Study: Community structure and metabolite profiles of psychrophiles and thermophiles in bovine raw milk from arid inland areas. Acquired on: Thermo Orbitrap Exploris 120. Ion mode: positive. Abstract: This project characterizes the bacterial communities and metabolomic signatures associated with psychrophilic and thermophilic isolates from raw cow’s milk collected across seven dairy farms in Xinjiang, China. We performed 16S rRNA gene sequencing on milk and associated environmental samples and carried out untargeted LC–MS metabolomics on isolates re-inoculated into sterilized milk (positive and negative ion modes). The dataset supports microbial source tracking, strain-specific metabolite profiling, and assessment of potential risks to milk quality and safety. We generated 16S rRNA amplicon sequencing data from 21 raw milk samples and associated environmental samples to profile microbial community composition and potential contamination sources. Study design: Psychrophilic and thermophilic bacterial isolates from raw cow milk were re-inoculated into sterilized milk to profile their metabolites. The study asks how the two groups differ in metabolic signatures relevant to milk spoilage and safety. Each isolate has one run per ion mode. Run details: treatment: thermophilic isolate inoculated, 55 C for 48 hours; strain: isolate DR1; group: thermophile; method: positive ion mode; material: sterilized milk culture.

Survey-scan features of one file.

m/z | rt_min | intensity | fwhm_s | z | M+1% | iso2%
122.964 | 0.02 | 4.1e5 | 3 | - | - | -
150.996 | 0.02 | 1.2e5 | 6 | - | - | -
213.947 | 0.03 | 1.2e5 | 2 | - | - | -
112.520 | 0.05 | 1.3e5 | 3 | - | - | -
102.013 | 0.06 | 6.7e4 | 2 | - | - | -
101.010 | 0.08 | 1.4e5 | 9 | - | - | -
124.087 | 0.09 | 9.4e4 | 5 | - | - | -
102.013 | 0.10 | 6.0e4 | 14 | - | - | -
158.972 | 0.11 | 8.2e4 | 3 | - | - | -
112.520 | 0.12 | 1.7e5 | 3 | - | - | -
179.494 | 0.12 | 5.8e4 | 3 | - | - | -
125.964 | 0.13 | 1.6e5 | 1 | - | - | -
131.534 | 0.13 | 8.2e4 | 7 | - | - | -
140.996 | 0.14 | 4.7e5 | 26 | - | - | -
280.893 | 0.14 | 1.3e5 | 22 | - | - | -
163.965 | 0.15 | 2.0e5 | 24 | - | - | -
102.509 | 0.15 | 1.5e5 | 12 | - | - | -
249.958 | 0.15 | 8.4e4 | 14 | 2 | 42 | -
304.893 | 0.15 | 3.6e5 | 34 | - | - | -
114.967 | 0.15 | 1.0e5 | 6 | - | - | -
101.509 | 0.16 | 4.9e5 | 3 | - | - | -
119.528 | 0.16 | 2.1e5 | 18 | - | - | -
168.472 | 0.16 | 5.6e4 | 4 | - | - | -
142.991 | 0.16 | 2.0e5 | 23 | - | - | -
125.964 | 0.16 | 1.6e5 | 3 | - | - | -
303.895 | 0.16 | 5.5e4 | 22 | - | - | -
158.986 | 0.17 | 2.5e5 | 16 | - | - | -
116.972 | 0.17 | 1.2e5 | 18 | - | - | -
317.901 | 0.17 | 1.0e5 | 14 | - | - | -
118.968 | 0.17 | 5.4e4 | 18 | - | - | -
285.911 | 0.17 | 7.4e4 | 12 | - | - | -
170.470 | 0.17 | 7.2e4 | 9 | - | - | -
283.371 | 0.17 | 1.2e5 | 8 | - | - | -
120.526 | 0.17 | 9.1e4 | 9 | - | - | -
161.970 | 0.18 | 4.4e5 | 26 | - | - | -
306.893 | 0.18 | 4.2e5 | 20 | - | - | -
292.376 | 0.18 | 2.0e5 | 12 | - | - | -
194.983 | 0.18 | 1.2e5 | 22 | - | - | -
299.890 | 0.18 | 9.9e4 | 17 | - | - | -
291.379 | 0.18 | 7.0e4 | 10 | - | - | -
278.411 | 0.18 | 6.4e4 | 6 | - | - | -
117.960 | 0.18 | 6.3e5 | 14 | - | - | -
278.898 | 0.18 | 3.2e5 | 21 | - | - | -
111.985 | 0.18 | 1.2e5 | 26 | - | - | -
108.518 | 0.18 | 6.9e4 | 14 | - | - | -
143.981 | 0.18 | 6.2e4 | 9 | - | - | -
249.914 | 0.19 | 1.5e5 | 12 | - | - | -
160.984 | 0.19 | 5.8e4 | 8 | - | - | -
270.887 | 0.19 | 1.2e5 | 15 | - | - | -
160.966 | 0.19 | 1.2e5 | 31 | - | - | -
101.012 | 0.20 | 2.1e5 | 7 | - | - | -
259.402 | 0.20 | 1.4e5 | 9 | - | - | -
283.911 | 0.20 | 1.3e5 | 26 | - | - | -
217.999 | 0.20 | 2.5e5 | 24 | - | - | -
112.520 | 0.20 | 2.2e5 | 11 | - | - | -
255.376 | 0.20 | 1.7e5 | 12 | - | - | -
308.888 | 0.20 | 1.5e5 | 20 | - | - | -
147.971 | 0.20 | 1.3e5 | 16 | - | - | -
389.815 | 0.20 | 5.4e4 | 11 | - | - | -
154.475 | 0.21 | 5.8e4 | 12 | - | - | -
100.014 | 0.21 | 6.5e5 | 21 | - | - | -
101.012 | 0.22 | 2.1e5 | 9 | - | - | -
243.885 | 0.22 | 1.1e5 | 18 | - | - | -
174.957 | 0.22 | 6.5e4 | 16 | - | - | -
149.956 | 0.22 | 4.9e5 | 20 | - | - | -
275.890 | 0.22 | 4.5e5 | 23 | - | - | -
133.975 | 0.22 | 2.1e5 | 25 | - | - | -
266.884 | 0.22 | 1.8e5 | 10 | - | - | -
254.950 | 0.22 | 8.8e4 | 20 | - | - | -
286.907 | 0.23 | 1.3e5 | 16 | - | - | -
135.992 | 0.23 | 6.5e4 | 22 | - | - | -
570.714 | 0.23 | 6.2e4 | 14 | - | - | -
128.951 | 0.23 | 4.9e5 | 31 | - | - | -
208.420 | 0.23 | 6.0e4 | 15 | - | - | -
284.911 | 0.24 | 3.7e5 | 17 | - | - | -
142.967 | 0.24 | 8.6e4 | 34 | - | - | -
135.970 | 0.24 | 1.1e5 | 19 | - | - | -
158.953 | 0.24 | 1.0e5 | 5 | - | - | -
246.371 | 0.24 | 7.2e4 | 6 | - | - | -
169.998 | 0.25 | 1.4e5 | 25 | - | - | -
265.887 | 0.25 | 6.7e4 | 11 | - | - | -
261.895 | 0.25 | 1.9e5 | 22 | - | - | -
119.957 | 0.25 | 1.1e5 | 16 | - | - | -
217.426 | 0.25 | 5.9e4 | 8 | - | - | -
370.836 | 0.26 | 1.2e5 | 20 | - | - | -
217.004 | 0.26 | 1.1e5 | 19 | - | - | -
271.919 | 0.26 | 7.6e4 | 15 | - | - | -
190.004 | 0.27 | 1.8e5 | 22 | - | - | -
253.908 | 0.27 | 1.4e5 | 19 | - | - | -
158.970 | 0.27 | 9.8e4 | 12 | - | - | -
256.892 | 0.27 | 9.2e4 | 20 | - | - | -
270.911 | 0.27 | 6.5e4 | 4 | - | - | -
280.916 | 0.27 | 1.0e5 | 22 | - | - | -
256.917 | 0.27 | 6.5e4 | 10 | - | - | -
175.977 | 0.28 | 7.1e4 | 18 | - | - | -
146.962 | 0.29 | 1.8e5 | 27 | - | - | -
158.970 | 0.29 | 1.1e5 | 20 | - | - | -
169.978 | 0.30 | 3.3e5 | 26 | - | - | -
117.935 | 0.30 | 2.4e5 | 27 | - | - | -
301.889 | 0.30 | 1.1e5 | 21 | - | - | -
273.894 | 0.30 | 9.6e4 | 19 | - | - | -
254.916 | 0.30 | 6.6e4 | 20 | - | - | -
128.971 | 0.30 | 1.8e5 | 29 | - | - | -
200.991 | 0.30 | 7.3e4 | 17 | - | - | -
173.978 | 0.31 | 5.7e4 | 1 | - | - | -
136.463 | 0.31 | 5.5e4 | 7 | - | - | -
112.520 | 0.31 | 1.3e5 | 1 | - | - | -
281.876 | 0.31 | 7.6e4 | 26 | - | - | -
259.887 | 0.32 | 9.9e4 | 18 | - | - | -
131.970 | 0.32 | 6.8e4 | 13 | - | - | -
280.868 | 0.32 | 6.0e4 | 10 | - | - | -
131.967 | 0.32 | 6.7e4 | 16 | - | - | -
118.086 | 0.33 | 5.5e5 | 3 | - | - | -
159.965 | 0.33 | 4.1e5 | 30 | - | - | -
236.939 | 0.33 | 1.5e5 | 29 | - | - | -
239.889 | 0.33 | 7.9e4 | 29 | - | - | -
238.928 | 0.33 | 6.5e4 | 19 | - | - | -
242.884 | 0.33 | 1.0e5 | 18 | - | - | -
257.900 | 0.34 | 6.4e4 | 20 | - | - | -
160.960 | 0.34 | 6.0e4 | 24 | - | - | -
321.895 | 0.34 | 7.2e4 | 20 | - | - | -
102.013 | 0.34 | 6.8e4 | 17 | - | - | -
258.887 | 0.35 | 6.9e5 | 26 | - | - | -
197.993 | 0.35 | 1.1e5 | 23 | - | - | -
408.788 | 0.35 | 5.6e4 | 25 | - | - | -
112.520 | 0.36 | 1.0e5 | 4 | - | - | -
353.834 | 0.36 | 5.4e4 | 16 | - | - | -
204.967 | 0.36 | 5.3e5 | 30 | - | - | -
101.012 | 0.36 | 1.5e5 | 2 | - | - | -
174.977 | 0.37 | 2.0e5 | 28 | - | - | -
177.976 | 0.37 | 1.0e5 | 12 | - | - | -
138.991 | 0.37 | 6.1e4 | 10 | - | - | -
149.981 | 0.37 | 5.8e4 | 21 | - | - | -
149.978 | 0.37 | 5.4e4 | 11 | - | - | -
241.884 | 0.38 | 6.4e5 | 30 | - | - | -
286.882 | 0.38 | 1.1e5 | 18 | - | - | -
494.813 | 0.38 | 9.9e4 | 23 | - | - | -
145.930 | 0.38 | 9.9e4 | 29 | - | - | -
276.897 | 0.39 | 4.8e5 | 33 | - | - | -
512.823 | 0.39 | 6.8e4 | 20 | - | - | -
259.895 | 0.39 | 4.8e5 | 30 | - | - | -
148.959 | 0.40 | 7.9e4 | 16 | - | - | -
112.520 | 0.40 | 7.7e4 | 2 | - | - | -
158.970 | 0.40 | 1.0e5 | 15 | - | - | -
158.973 | 0.40 | 7.6e4 | 4 | - | - | -
263.891 | 0.40 | 7.0e4 | 22 | - | - | -
263.866 | 0.40 | 5.8e4 | 9 | - | - | -
181.951 | 0.41 | 8.5e4 | 22 | - | - | -
135.946 | 0.41 | 1.8e5 | 30 | - | - | -
112.520 | 0.43 | 8.0e4 | 1 | - | - | -
293.856 | 0.43 | 6.0e4 | 25 | - | - | -
107.951 | 0.43 | 8.2e4 | 28 | - | - | -
260.895 | 0.44 | 7.7e4 | 26 | - | - | -
163.941 | 0.44 | 2.6e5 | 30 | - | - | -
112.976 | 0.45 | 1.3e5 | 26 | - | - | -
101.012 | 0.45 | 1.0e5 | 3 | - | - | -
112.520 | 0.46 | 6.7e4 | 2 | - | - | -
283.264 | 0.47 | 5.6e4 | 28 | - | - | -
324.218 | 0.47 | 6.8e4 | 16 | - | - | -
114.967 | 0.49 | 9.3e4 | 24 | - | - | -
158.953 | 0.50 | 7.7e4 | 5 | - | - | -
112.520 | 0.52 | 5.9e4 | 3 | - | - | -
101.012 | 0.53 | 8.7e4 | 4 | - | - | -
112.018 | 0.55 | 6.4e5 | 4 | - | - | -
178.123 | 0.55 | 6.5e4 | 26 | - | - | -
158.953 | 0.55 | 7.4e4 | 7 | - | - | -
139.983 | 0.56 | 4.2e5 | 23 | - | - | -
267.903 | 0.57 | 5.4e4 | 20 | - | - | -
101.012 | 0.58 | 8.6e4 | 4 | - | - | -
167.978 | 0.59 | 1.6e5 | 24 | - | - | -
110.020 | 0.59 | 6.9e5 | 1 | - | - | -
118.086 | 0.61 | 6.7e5 | 17 | - | - | -
115.964 | 0.61 | 6.2e5 | 4 | - | - | -
158.954 | 0.61 | 6.1e4 | 4 | - | - | -
101.012 | 0.62 | 7.8e4 | 1 | - | - | -
252.959 | 0.64 | 1.6e5 | 1 | - | - | -
209.934 | 0.64 | 1.6e5 | 1 | - | - | -
394.849 | 0.64 | 1.6e5 | 1 | - | - | -
203.007 | 0.64 | 1.2e5 | 1 | - | - | -
134.989 | 0.64 | 9.8e4 | 1 | - | - | -
262.913 | 0.64 | 9.0e4 | 1 | - | - | -
249.926 | 0.64 | 4.9e5 | 3 | - | - | -
215.994 | 0.64 | 2.7e5 | 2 | - | - | -
235.952 | 0.64 | 1.7e5 | 2 | - | - | -
177.478 | 0.64 | 1.4e5 | 1 | - | - | -
231.916 | 0.64 | 1.3e5 | 1 | - | - | -
265.904 | 0.64 | 1.0e5 | 1 | - | - | -
257.939 | 0.64 | 5.0e5 | 5 | - | - | -
296.966 | 0.64 | 3.2e5 | 5 | - | - | -
318.909 | 0.64 | 2.2e5 | 2 | - | - | -
300.937 | 0.64 | 2.1e5 | 2 | - | - | -
342.915 | 0.64 | 1.7e5 | 1 | - | - | -
273.951 | 0.65 | 6.9e5 | 5 | - | - | -
357.881 | 0.65 | 3.2e5 | 2 | - | - | -
221.931 | 0.65 | 3.2e5 | 5 | - | - | -
251.961 | 0.65 | 2.8e5 | 2 | - | - | -
116.962 | 0.65 | 1.4e5 | 1 | - | - | -
499.909 | 0.65 | 6.7e5 | 3 | - | - | -
284.029 | 0.65 | 5.5e5 | 3 | - | - | -
242.951 | 0.65 | 3.7e5 | 3 | - | - | -
